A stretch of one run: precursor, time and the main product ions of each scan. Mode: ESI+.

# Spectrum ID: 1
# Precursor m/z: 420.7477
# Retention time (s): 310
#	mass/charge	I
1	89.059	144
2	99.042	309
3	127.111	252
4	133.085	132
5	145.984	130
6	157.119	134
7	161.066	134
8	163.095	144
9	165.097	137
10	171.137	999
11	173.074	137
12	177.113	155
13	208.102	139
14	216.089	132
15	230.114	167
16	271.148	148
17	275.161	146
18	294.678	163
19	305.174	158
20	315.176	146
21	315.681	144
22	375.135	177
23	385.333	130
24	390.215	174
25	395.245	134
26	401.737	148
27	412.737	148
28	419.236	233

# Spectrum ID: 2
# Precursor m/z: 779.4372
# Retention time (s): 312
#	mass/charge	I
1	133.086	136
2	155.065	128
3	171.139	279
4	177.117	111
5	215.161	131
6	287.144	126
7	336.186	126
8	389.241	174
9	408.210	113
10	417.313	164
11	453.243	121
12	489.117	189
13	495.150	106
14	546.346	179
15	556.968	138
16	575.215	103
17	598.085	111
18	678.974	101
19	696.018	116
20	719.067	148
21	720.257	148
22	733.338	103
23	743.310	101
24	743.418	111
25	758.450	101
26	760.518	128
27	761.506	116
28	779.440	999

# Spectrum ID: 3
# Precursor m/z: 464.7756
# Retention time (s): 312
#	mass/charge	I
1	89.061	114
2	99.044	115
3	127.112	135
4	135.114	94
5	144.953	115
6	156.069	110
7	163.075	110
8	171.137	999
9	172.092	99
10	173.142	122
11	177.111	156
12	182.072	119
13	189.039	103
14	196.128	117
15	205.155	106
16	208.110	92
17	210.071	105
18	217.107	133
19	247.799	96
20	274.133	135
21	283.176	105
22	305.159	106
23	341.231	106
24	349.224	101
25	396.840	130
26	456.254	108
27	459.274	124
28	463.258	98

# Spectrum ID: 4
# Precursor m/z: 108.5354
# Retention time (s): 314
#	mass/charge	I
1	96.009	208
2	97.517	317
3	97.991	165
4	98.512	999

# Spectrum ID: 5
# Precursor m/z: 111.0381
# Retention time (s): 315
#	mass/charge	I
1	79.017	289
2	87.009	426
3	88.021	385
4	93.077	243
5	96.006	370
6	97.028	578
7	99.011	999

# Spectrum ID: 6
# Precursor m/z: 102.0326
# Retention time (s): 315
#	mass/charge	I
1	79.020	231
2	84.962	261
3	88.022	999
4	88.868	37
5	97.027	551
6	100.026	235
7	102.034	118

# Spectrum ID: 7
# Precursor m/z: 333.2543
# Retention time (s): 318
#	mass/charge	I
1	91.052	363
2	110.097	310
3	121.104	262
4	125.098	342
5	133.104	262
6	139.106	272
7	149.062	267
8	161.129	401
9	175.148	449
10	199.093	289
11	213.089	305
12	214.130	283
13	215.059	347
14	221.141	289
15	222.041	326
16	227.177	256
17	229.036	283
18	249.107	315
19	255.208	401
20	263.073	262
21	270.097	289
22	273.213	486
23	289.216	294
24	297.239	240
25	308.943	326
26	314.200	294
27	331.280	443
28	333.251	999

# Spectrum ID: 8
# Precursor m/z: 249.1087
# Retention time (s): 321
#	mass/charge	I
1	81.066	123
2	97.060	237
3	97.113	307
4	101.063	372
5	110.967	197
6	111.976	219
7	136.010	197
8	136.932	166
9	145.015	175
10	149.130	219
11	151.110	237
12	173.047	96
13	181.064	180
14	190.938	298
15	191.012	254
16	209.092	75
17	209.144	202
18	210.875	26
19	225.091	127
20	231.095	162
21	247.036	131
22	249.106	999

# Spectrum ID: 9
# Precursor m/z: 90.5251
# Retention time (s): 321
#	mass/charge	I
1	79.014	591
2	88.019	333
3	90.526	999

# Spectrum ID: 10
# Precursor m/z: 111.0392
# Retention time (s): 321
#	mass/charge	I
1	87.000	999
2	88.025	246
3	98.868	232

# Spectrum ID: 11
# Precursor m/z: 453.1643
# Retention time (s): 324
#	mass/charge	I
1	146.070	267
2	161.104	267
3	171.081	247
4	187.079	237
5	193.199	202
6	273.216	202
7	297.088	288
8	327.149	237
9	331.218	207
10	341.686	237
11	357.940	313
12	365.273	257
13	370.199	242
14	377.054	232
15	386.278	197
16	391.149	237
17	393.311	207
18	394.337	257
19	402.219	267
20	408.324	217
21	409.283	353
22	423.210	257
23	425.159	282
24	434.212	222
25	450.336	247
26	451.172	207
27	451.291	237
28	453.167	999

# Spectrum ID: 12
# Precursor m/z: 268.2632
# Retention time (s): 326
#	mass/charge	I
1	96.097	746
2	125.093	999
3	186.104	772
4	187.111	519
5	194.074	626
6	205.190	666
7	209.193	173
8	211.150	719
9	221.186	453
10	223.120	733
11	247.980	679
12	250.114	599
13	251.159	360
14	251.193	693

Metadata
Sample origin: Homo sapiens
Instrument: maXis
Method: C18 positive ESI, maXis Q-TOF
Clinical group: healthy
Time: week 0
Treatment: personal products before study
Material: skin swab, Arm
Project: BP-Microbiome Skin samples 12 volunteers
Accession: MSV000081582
